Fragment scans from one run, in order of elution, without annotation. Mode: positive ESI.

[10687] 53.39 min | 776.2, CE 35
740.6 (100) | 281.1 (94) | 502.9 (73) |
429.1 (59) | 371.0 (44) | 445.0 (40) |
355.2 (31) | 267.1 (25) | 341.0 (24) |
739.9 (21) | 758.5 (20) | 739.1 (19) |
757.6 (19) | 702.1 (18)

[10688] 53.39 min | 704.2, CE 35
686.6 (100) | 668.3 (83) | 685.9 (75) |
431.0 (64) | 447.0 (60) | 657.5 (48) |
685.2 (28) | 430.0 (25) | 562.4 (25) |
666.2 (25) | 446.3 (24) | 357.0 (23) |
704.0 (22) | 341.1 (22)

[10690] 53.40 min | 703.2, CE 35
430.0 (100) | 685.4 (88) | 667.4 (83) |
428.9 (69) | 371.2 (58) | 372.0 (54) |
445.0 (48) | 446.0 (43) | 684.6 (40) |
355.1 (37) | 666.6 (32) | 356.1 (30) |
223.0 (27) | 281.1 (26)

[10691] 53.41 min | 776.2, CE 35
757.4 (100) | 758.5 (95) | 429.2 (49) |
759.4 (41) | 729.7 (32) | 740.0 (32) |
731.9 (29) | 645.2 (25) | 578.8 (25) |
502.8 (24) | 341.0 (24) | 559.4 (24) |
358.9 (23) | 445.1 (23)

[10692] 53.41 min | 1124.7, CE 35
1066.6 (100) | 1065.7 (69) | 1106.7 (27) |
1105.7 (16) | 1067.6 (7) | 995.6 (7) |
994.6 (5) | 1038.6 (4) | 1096.7 (3) |
864.5 (2) | 1095.6 (2) | 1037.6 (2)

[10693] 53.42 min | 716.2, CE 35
429.0 (100) | 445.0 (53) | 371.0 (50) |
341.1 (49) | 355.1 (42) | 267.0 (25) |
281.2 (22) | 297.0 (12) | 223.1 (11) |
325.0 (10) | 251.0 (8) | 666.6 (8) |
444.4 (6) | 519.0 (6)

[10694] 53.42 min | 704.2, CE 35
668.5 (100) | 447.0 (85) | 431.0 (79) |
430.0 (50) | 446.0 (45) | 685.4 (45) |
667.3 (43) | 373.1 (43) | 444.9 (38) |
686.4 (38) | 429.1 (35) | 355.0 (28) |
281.0 (25) | 371.0 (24)

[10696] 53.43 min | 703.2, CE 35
430.1 (100) | 667.4 (67) | 445.0 (64) |
685.4 (62) | 429.2 (60) | 445.8 (51) |
684.5 (44) | 371.9 (43) | 341.1 (42) |
370.9 (34) | 342.1 (29) | 428.5 (27) |
355.0 (26) | 666.5 (23)

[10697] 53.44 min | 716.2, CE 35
429.0 (100) | 444.9 (61) | 370.9 (52) |
341.1 (49) | 355.1 (47) | 267.1 (28) |
281.1 (24) | 223.1 (10) | 325.1 (9) |
297.0 (9) | 251.0 (8) | 666.5 (7) |
207.1 (6) | 518.9 (5)

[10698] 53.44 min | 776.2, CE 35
757.5 (100) | 758.7 (54) | 739.8 (43) |
729.4 (34) | 701.7 (26) | 609.1 (21) |
753.7 (20) | 740.8 (20) | 502.7 (19) |
281.1 (19) | 355.2 (19) | 744.9 (19) |
759.5 (18) | 641.5 (17)

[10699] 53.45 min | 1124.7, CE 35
1066.6 (100) | 1065.6 (87) | 1106.7 (26) |
1105.7 (20) | 995.7 (8) | 994.6 (7) |
1067.7 (4) | 1038.6 (4) | 1095.6 (3) |
1096.7 (3) | 1037.7 (3) | 863.4 (2) |
864.5 (2)

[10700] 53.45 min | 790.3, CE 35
281.1 (100) | 502.8 (46) | 429.1 (45) |
371.0 (42) | 341.1 (40) | 355.1 (38) |
444.9 (27) | 267.1 (21) | 324.9 (16) |
740.3 (13) | 249.0 (11) | 296.9 (11) |
251.0 (10) | 265.1 (10)

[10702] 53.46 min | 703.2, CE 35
667.4 (100) | 446.0 (86) | 430.1 (80) |
685.5 (78) | 372.1 (63) | 429.0 (56) |
445.0 (54) | 341.0 (41) | 684.5 (38) |
281.2 (36) | 371.0 (31) | 356.0 (28) |
355.1 (26) | 666.5 (25)

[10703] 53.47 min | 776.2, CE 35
740.5 (100) | 281.1 (78) | 758.6 (49) |
757.6 (44) | 429.0 (41) | 371.1 (36) |
355.0 (33) | 739.5 (32) | 702.0 (25) |
502.5 (25) | 503.1 (17) | 267.2 (14) |
759.6 (14) | 445.1 (13)

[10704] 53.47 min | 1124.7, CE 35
1066.7 (100) | 1065.7 (40) | 1106.7 (28) |
1067.7 (9) | 995.6 (8) | 1105.8 (8) |
1038.7 (3) | 1096.7 (3) | 994.5 (2) |
1107.7 (2) | 899.6 (2) | 864.6 (2)

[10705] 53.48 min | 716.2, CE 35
428.9 (100) | 444.9 (61) | 370.9 (52) |
341.0 (46) | 355.1 (43) | 267.1 (25) |
281.2 (21) | 297.0 (13) | 325.1 (10) |
223.1 (10) | 251.1 (8) | 207.1 (6) |
666.8 (6) | 518.8 (5)

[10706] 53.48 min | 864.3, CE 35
355.1 (100) | 281.1 (42) | 370.9 (33) |
429.0 (29) | 341.1 (28) | 445.0 (26) |
267.0 (25) | 502.9 (13) | 325.0 (13) |
251.0 (8) | 265.2 (5) | 814.8 (5) |
297.1 (5) | 518.8 (5)

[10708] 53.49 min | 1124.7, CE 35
1066.7 (100) | 1065.7 (67) | 1106.7 (25) |
1105.7 (16) | 995.6 (7) | 1067.7 (6) |
994.6 (5) | 1038.7 (4) | 1096.7 (4) |
1095.7 (3) | 1037.7 (2) | 864.5 (2) |
863.5 (2)

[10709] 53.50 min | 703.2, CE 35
684.6 (100) | 685.5 (61) | 430.1 (51) |
446.0 (50) | 429.0 (42) | 667.3 (34) |
342.1 (22) | 371.3 (19) | 356.0 (18) |
675.1 (16) | 399.3 (16) | 355.1 (15) |
668.2 (15) | 372.1 (15)

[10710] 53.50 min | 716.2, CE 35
429.0 (100) | 444.9 (69) | 371.0 (54) |
341.1 (53) | 355.1 (48) | 267.2 (28) |
281.1 (23) | 223.1 (14) | 297.0 (13) |
325.0 (11) | 251.1 (8) | 207.2 (7) |
666.7 (7) | 518.9 (5)

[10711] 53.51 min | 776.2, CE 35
740.6 (100) | 281.1 (95) | 757.4 (80) |
503.0 (67) | 758.6 (60) | 429.0 (44) |
370.9 (42) | 445.1 (39) | 759.5 (31) |
717.2 (28) | 325.0 (25) | 739.3 (24) |
354.9 (23) | 553.5 (21)

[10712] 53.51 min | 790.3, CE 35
281.2 (100) | 371.0 (52) | 429.0 (51) |
355.0 (45) | 502.9 (45) | 341.1 (42) |
445.0 (34) | 267.1 (27) | 740.5 (19) |
325.0 (14) | 249.1 (12) | 518.9 (11) |
251.1 (11) | 265.1 (11)

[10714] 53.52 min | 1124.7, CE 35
1066.7 (100) | 1065.7 (68) | 1106.7 (28) |
1105.6 (17) | 1067.6 (8) | 995.6 (7) |
994.7 (5) | 1096.7 (3) | 1038.7 (3) |
863.5 (2) | 1095.6 (2) | 864.6 (2)

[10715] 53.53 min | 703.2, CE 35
667.4 (100) | 685.5 (87) | 430.0 (82) |
684.5 (73) | 429.0 (69) | 446.1 (63) |
372.0 (54) | 355.0 (50) | 445.0 (36) |
371.0 (32) | 223.1 (23) | 342.0 (21) |
281.2 (18) | 659.4 (17)

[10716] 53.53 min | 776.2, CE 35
740.6 (100) | 281.0 (81) | 503.0 (59) |
370.9 (39) | 429.0 (36) | 445.0 (32) |
355.2 (32) | 341.1 (24) | 739.6 (17) |
502.3 (15) | 757.4 (15) | 518.9 (13) |
267.1 (13) | 325.2 (11)

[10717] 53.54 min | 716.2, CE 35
429.0 (100) | 445.0 (61) | 371.0 (49) |
341.0 (45) | 355.1 (45) | 267.1 (24) |
281.1 (17) | 297.1 (12) | 325.1 (11) |
223.0 (9) | 251.1 (8) | 666.5 (8) |
207.1 (5) | 518.9 (5)

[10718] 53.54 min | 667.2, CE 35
649.4 (100) | 648.5 (69) | 574.3 (57) |
621.5 (35) | 631.2 (35) | 620.6 (34) |
311.4 (28) | 499.9 (25) | 455.3 (24) |
575.5 (23) | 415.1 (22) | 500.7 (21) |
609.3 (20) | 651.2 (19)

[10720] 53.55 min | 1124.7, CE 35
1066.6 (100) | 1065.6 (32) | 1106.7 (26) |
995.6 (7) | 1067.6 (6) | 1105.7 (6) |
1038.7 (4) | 1096.7 (4) | 994.6 (3)

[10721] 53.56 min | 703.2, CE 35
429.0 (100) | 667.5 (80) | 430.1 (80) |
446.0 (66) | 445.0 (58) | 355.2 (43) |
666.6 (42) | 370.9 (28) | 372.0 (28) |
281.0 (24) | 267.2 (24) | 341.0 (23) |
684.9 (23) | 342.0 (23)

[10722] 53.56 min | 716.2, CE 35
429.0 (100) | 444.9 (66) | 370.9 (57) |
355.2 (52) | 341.0 (49) | 267.0 (25) |
281.0 (20) | 297.0 (13) | 223.1 (10) |
325.0 (9) | 251.0 (9) | 666.7 (8) |
518.8 (7) | 207.1 (6)

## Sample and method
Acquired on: LTQ-FT (Thermo Fisher Scientific)
Sample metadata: blank injection
Title: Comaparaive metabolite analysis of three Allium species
